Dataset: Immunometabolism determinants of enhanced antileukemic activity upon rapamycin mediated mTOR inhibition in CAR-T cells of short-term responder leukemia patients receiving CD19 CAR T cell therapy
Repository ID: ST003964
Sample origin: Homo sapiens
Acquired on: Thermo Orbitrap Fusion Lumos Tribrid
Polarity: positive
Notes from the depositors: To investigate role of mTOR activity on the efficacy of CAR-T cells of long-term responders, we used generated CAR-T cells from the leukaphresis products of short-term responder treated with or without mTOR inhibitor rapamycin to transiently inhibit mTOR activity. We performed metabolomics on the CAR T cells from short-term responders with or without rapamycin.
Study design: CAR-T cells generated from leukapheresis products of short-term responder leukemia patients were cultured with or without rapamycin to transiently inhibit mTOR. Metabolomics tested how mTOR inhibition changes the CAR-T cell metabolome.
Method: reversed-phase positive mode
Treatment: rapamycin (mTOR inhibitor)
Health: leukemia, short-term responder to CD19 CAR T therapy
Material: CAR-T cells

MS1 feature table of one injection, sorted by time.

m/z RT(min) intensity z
310.913 1.11 1.2e7 -
826.969 1.11 9.8e6 -
894.956 1.11 7.8e6 -
730.923 1.11 5.7e6 -
662.935 1.11 5.0e6 -
616.856 1.11 4.9e6 -
174.938 1.11 4.8e6 -
696.929 1.11 4.6e6 -
866.897 1.11 4.6e6 -
764.917 1.11 4.4e6 -
628.942 1.11 4.4e6 -
670.922 1.11 4.4e6 -
258.899 1.11 4.2e6 -
934.884 1.11 4.2e6 -
832.904 1.11 4.1e6 -
806.897 1.11 4.0e6 -
798.910 1.11 4.0e6 -
772.903 1.11 3.8e6 -
900.891 1.11 3.8e6 -
594.948 1.11 3.6e6 -
462.862 1.11 3.5e6 -
738.910 1.11 3.4e6 -
704.916 1.11 3.3e6 -
968.878 1.11 3.3e6 -
560.954 1.11 3.2e6 -
636.929 1.11 3.2e6 -
394.874 1.11 3.0e6 -
840.890 1.11 2.9e6 -
942.872 1.11 2.9e6 -
870.786 1.11 2.8e6 -
666.824 1.11 2.4e6 -
602.935 1.11 2.3e6 -
874.884 1.11 2.3e6 -
750.831 1.11 2.2e6 -
261.088 1.12 1.5e8 1
351.057 1.12 2.5e7 1
419.045 1.12 2.3e7 1
277.062 1.12 1.7e7 1
555.020 1.12 1.7e7 -
623.007 1.12 1.7e7 -
